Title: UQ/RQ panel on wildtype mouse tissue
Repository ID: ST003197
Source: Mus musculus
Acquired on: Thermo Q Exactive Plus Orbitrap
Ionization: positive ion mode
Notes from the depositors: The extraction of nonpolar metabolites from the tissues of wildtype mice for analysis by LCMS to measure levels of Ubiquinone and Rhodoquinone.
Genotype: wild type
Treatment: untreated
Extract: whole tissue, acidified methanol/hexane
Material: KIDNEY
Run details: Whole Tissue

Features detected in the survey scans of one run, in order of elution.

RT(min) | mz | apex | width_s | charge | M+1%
9.76 | 968.486 | 9.3e4 | 2 | - | -
9.76 | 895.462 | 7.7e4 | 3 | - | -
9.76 | 854.000 | 6.6e4 | 1 | - | -
9.76 | 845.002 | 6.3e4 | 1 | - | -
9.76 | 810.016 | 6.0e4 | 1 | - | -
9.76 | 796.596 | 2.6e5 | 17 | - | -
9.76 | 785.586 | 1.3e5 | 4 | - | -
9.76 | 765.238 | 8.8e4 | 1 | - | -
9.76 | 876.524 | 7.5e4 | 1 | - | -
9.76 | 882.968 | 6.0e4 | 1 | - | -
9.76 | 872.709 | 1.2e5 | 5 | - | -
9.76 | 882.481 | 9.4e4 | 1 | - | -
9.76 | 865.991 | 7.5e4 | 2 | - | -
9.76 | 856.981 | 7.4e4 | 1 | - | -
9.76 | 788.004 | 7.1e4 | 3 | - | -
9.76 | 914.461 | 7.0e4 | 3 | - | -
9.76 | 819.476 | 6.3e4 | 1 | - | -
9.76 | 916.449 | 2.9e5 | 4 | - | -
9.76 | 747.528 | 1.2e5 | 1 | - | -
9.76 | 906.487 | 9.9e4 | 2 | - | -
9.76 | 815.008 | 8.1e4 | 1 | - | -
9.76 | 920.486 | 7.2e4 | 1 | - | -
9.76 | 835.496 | 6.3e4 | 1 | - | -
9.76 | 896.478 | 6.2e4 | 1 | - | -
9.77 | 830.581 | 1.9e5 | 5 | - | -
9.77 | 881.503 | 1.5e5 | 1 | - | -
9.77 | 719.547 | 1.4e5 | 6 | - | -
9.77 | 948.503 | 7.2e4 | 2 | 1 | 93
9.77 | 880.477 | 6.5e4 | 2 | - | -
9.77 | 922.487 | 6.5e4 | 2 | - | -
9.77 | 795.568 | 1.4e5 | 1 | - | -
9.77 | 783.995 | 1.2e5 | 4 | 1 | 64
9.77 | 921.496 | 1.1e5 | 2 | - | -
9.77 | 803.484 | 1.0e5 | 2 | - | -
9.77 | 933.537 | 7.2e4 | 1 | 1 | 77
9.77 | 697.494 | 7.2e4 | 5 | - | -
9.77 | 945.488 | 2.3e5 | 4 | 1 | 59
9.77 | 925.509 | 1.4e5 | 2 | - | -
9.77 | 690.561 | 1.0e5 | 7 | - | -
9.77 | 918.459 | 9.4e4 | 3 | - | -
9.77 | 874.492 | 9.3e4 | 3 | 1 | 79
9.77 | 844.485 | 8.9e4 | 2 | - | -
9.77 | 852.003 | 7.2e4 | 1 | - | -
9.77 | 890.600 | 6.0e4 | 1 | - | -
9.77 | 907.509 | 1.1e5 | 1 | - | -
9.77 | 815.534 | 1.0e5 | 3 | - | -
9.77 | 818.450 | 8.6e4 | 2 | - | -
9.77 | 967.483 | 6.3e4 | 1 | - | -
9.77 | 825.457 | 9.9e4 | 1 | - | -
9.77 | 805.507 | 7.9e4 | 1 | - | -
9.77 | 855.008 | 6.0e4 | 1 | - | -
9.78 | 943.490 | 2.8e5 | 10 | - | -
9.78 | 862.623 | 8.7e4 | 3 | - | -
9.78 | 872.462 | 6.6e4 | 2 | - | -
9.78 | 789.015 | 6.1e4 | 1 | - | -
9.78 | 689.563 | 2.2e5 | 16 | - | -
9.78 | 815.686 | 2.2e5 | 5 | - | -
9.78 | 764.817 | 2.0e5 | 1 | - | -
9.78 | 881.517 | 1.9e5 | 2 | - | -
9.78 | 747.558 | 1.2e5 | 1 | - | -
9.78 | 840.561 | 9.4e4 | 4 | - | -
9.78 | 921.479 | 8.6e4 | 2 | - | -
9.78 | 845.012 | 7.2e4 | 2 | - | -
9.78 | 865.000 | 6.0e4 | 2 | - | -
9.78 | 764.232 | 2.1e5 | 16 | - | -
9.78 | 816.705 | 8.6e4 | 7 | - | -
9.78 | 731.587 | 6.0e4 | 1 | - | -
9.78 | 706.580 | 6.6e4 | 3 | - | -
9.78 | 925.520 | 1.6e5 | 4 | - | -
9.79 | 813.658 | 2.5e5 | 3 | - | -
9.79 | 814.650 | 2.5e5 | 4 | - | -
9.79 | 939.468 | 1.7e5 | 15 | - | -
9.79 | 817.601 | 1.7e5 | 8 | - | -
9.79 | 969.409 | 1.5e5 | 1 | - | -
9.79 | 839.561 | 1.3e5 | 11 | - | -
9.79 | 829.441 | 1.1e5 | 2 | - | -
9.79 | 801.698 | 1.0e5 | 4 | - | -
9.79 | 906.473 | 7.6e4 | 1 | - | -
9.79 | 918.463 | 6.9e4 | 1 | - | -
9.79 | 611.536 | 5.8e4 | 5 | - | -
9.79 | 858.433 | 1.6e5 | 1 | - | -
9.79 | 992.367 | 1.4e5 | 4 | - | -
9.79 | 971.427 | 1.4e5 | 5 | - | -
9.79 | 898.482 | 1.1e5 | 3 | - | -
9.79 | 818.587 | 8.5e4 | 11 | - | -
9.79 | 890.453 | 7.9e4 | 2 | - | -
9.79 | 815.017 | 6.1e4 | 1 | - | -
9.79 | 984.447 | 1.4e5 | 2 | 1 | 54
9.79 | 935.421 | 1.3e5 | 1 | - | -
9.79 | 806.256 | 1.1e5 | 2 | - | -
9.79 | 970.429 | 1.0e5 | 1 | - | -
9.79 | 938.456 | 1.0e5 | 5 | - | -
9.79 | 862.441 | 9.6e4 | 1 | - | -
9.79 | 987.426 | 8.9e4 | 1 | - | -
9.79 | 863.453 | 8.7e4 | 1 | - | -
9.79 | 842.469 | 7.5e4 | 1 | - | -
9.79 | 831.445 | 7.2e4 | 1 | 1 | 69
9.79 | 647.465 | 6.8e4 | 1 | - | -
9.79 | 982.477 | 6.5e4 | 2 | - | -
9.79 | 641.543 | 5.8e4 | 6 | - | -
9.79 | 968.483 | 1.1e5 | 3 | - | -
9.79 | 877.575 | 9.4e4 | 1 | - | -
9.79 | 861.433 | 7.1e4 | 1 | - | -
9.79 | 923.488 | 6.1e4 | 1 | - | -
9.80 | 934.412 | 1.9e5 | 4 | - | -
9.80 | 966.494 | 1.2e5 | 10 | - | -
9.80 | 987.436 | 7.5e4 | 3 | - | -
9.80 | 869.468 | 6.0e4 | 3 | - | -
9.80 | 914.447 | 1.6e5 | 9 | - | -
9.80 | 900.553 | 1.2e5 | 6 | 1 | 74
9.80 | 876.563 | 1.9e5 | 6 | - | -
9.80 | 937.453 | 1.5e5 | 9 | - | -
9.80 | 899.465 | 1.4e5 | 3 | - | -
9.80 | 835.528 | 1.3e5 | 1 | - | -
9.80 | 902.570 | 8.6e4 | 8 | - | -
9.80 | 865.446 | 7.5e4 | 2 | - | -
9.80 | 972.438 | 6.9e4 | 3 | - | -
9.80 | 994.501 | 6.1e4 | 5 | - | -
9.80 | 845.471 | 5.9e4 | 1 | - | -
9.80 | 815.553 | 1.2e5 | 8 | - | -
9.80 | 863.420 | 1.1e5 | 4 | - | -
9.80 | 802.477 | 9.7e4 | 2 | - | -
9.80 | 936.452 | 7.4e4 | 2 | - | -
9.80 | 865.425 | 9.6e4 | 4 | - | -
9.80 | 826.440 | 7.7e4 | 3 | - | -
9.80 | 947.484 | 6.5e4 | 2 | - | -
9.80 | 926.519 | 6.3e4 | 2 | - | -
9.80 | 891.603 | 6.1e4 | 3 | - | -
9.81 | 877.550 | 8.7e4 | 1 | - | -
9.81 | 842.459 | 8.5e4 | 1 | - | -
9.81 | 861.565 | 1.4e5 | 4 | - | -
9.81 | 803.479 | 6.7e4 | 1 | - | -
9.81 | 867.439 | 8.7e4 | 2 | - | -
9.81 | 928.600 | 1.1e5 | 6 | - | -
9.81 | 606.553 | 1.0e5 | 15 | - | -
9.81 | 815.714 | 1.9e5 | 1 | - | -
9.81 | 898.470 | 1.9e5 | 9 | - | -
9.81 | 973.426 | 1.1e5 | 3 | - | -
9.81 | 978.462 | 6.4e4 | 2 | - | -
9.81 | 974.442 | 6.3e4 | 2 | - | -
9.82 | 719.550 | 1.2e5 | 12 | - | -
9.82 | 743.541 | 9.7e4 | 4 | - | -
9.82 | 917.472 | 7.2e4 | 2 | - | -
9.82 | 979.461 | 7.0e4 | 6 | 1 | 77
9.82 | 872.724 | 6.9e4 | 5 | - | -
9.82 | 654.551 | 5.8e4 | 12 | - | -
9.82 | 874.488 | 6.9e4 | 2 | - | -
9.82 | 850.489 | 6.8e4 | 1 | - | -
9.82 | 975.424 | 6.0e4 | 1 | - | -
9.82 | 890.612 | 1.3e5 | 12 | - | -
9.82 | 835.528 | 1.1e5 | 1 | - | -
9.82 | 795.577 | 9.9e4 | 2 | - | -
9.82 | 978.475 | 8.1e4 | 2 | - | -
9.82 | 861.429 | 7.2e4 | 2 | - | -
9.82 | 820.578 | 6.9e4 | 1 | - | -
9.82 | 905.586 | 1.6e5 | 3 | - | -
9.82 | 886.415 | 6.8e4 | 1 | - | -
9.82 | 863.582 | 6.1e4 | 3 | - | -
9.82 | 906.608 | 1.1e5 | 7 | - | -
9.83 | 965.501 | 1.1e5 | 8 | - | -
9.83 | 969.422 | 9.9e4 | 1 | - | -
9.83 | 655.566 | 9.2e4 | 14 | - | -
9.83 | 800.626 | 6.2e4 | 2 | - | -
9.83 | 764.815 | 1.6e5 | 3 | - | -
9.83 | 864.427 | 1.5e5 | 12 | - | -
9.83 | 631.576 | 9.0e4 | 0 | - | -
9.83 | 846.460 | 8.6e4 | 3 | - | -
9.83 | 882.425 | 2.3e5 | 8 | - | -
9.83 | 897.471 | 2.0e5 | 10 | - | -
9.83 | 890.457 | 1.0e5 | 1 | - | -
9.83 | 982.294 | 5.8e4 | 4 | 1 | 72
9.83 | 862.412 | 1.5e5 | 7 | - | -
9.83 | 747.582 | 1.2e5 | 3 | - | -
9.83 | 877.546 | 7.9e4 | 5 | - | -
9.83 | 946.497 | 5.8e4 | 2 | - | -
9.83 | 913.438 | 2.6e5 | 9 | - | -
9.83 | 802.469 | 9.3e4 | 1 | - | -
9.83 | 838.427 | 6.8e4 | 6 | - | -
9.84 | 858.418 | 2.7e5 | 6 | - | -
9.84 | 977.463 | 1.1e5 | 6 | - | -
9.84 | 881.456 | 1.7e5 | 8 | - | -
9.84 | 840.569 | 7.2e4 | 8 | - | -
9.84 | 850.475 | 7.0e4 | 6 | - | -
9.84 | 896.463 | 2.8e5 | 9 | - | -
9.84 | 973.421 | 7.9e4 | 8 | - | -
9.84 | 869.461 | 5.9e4 | 6 | - | -
9.84 | 815.714 | 1.8e5 | 1 | - | -
9.84 | 820.599 | 7.3e4 | 2 | - | -
9.85 | 852.430 | 7.4e4 | 4 | - | -
9.85 | 890.430 | 1.2e5 | 8 | - | -
9.85 | 819.451 | 7.5e4 | 6 | - | -
9.85 | 820.449 | 6.9e4 | 1 | - | -
9.85 | 792.985 | 6.6e4 | 1 | - | -
9.85 | 866.446 | 1.3e5 | 11 | - | -
9.85 | 631.559 | 7.9e4 | 1 | - | -
9.85 | 842.454 | 7.8e4 | 3 | 1 | 80
9.85 | 845.468 | 6.5e4 | 2 | - | -
9.86 | 886.544 | 1.1e5 | 1 | - | -
9.86 | 821.442 | 6.0e4 | 7 | - | -
9.86 | 828.550 | 1.8e5 | 5 | - | -
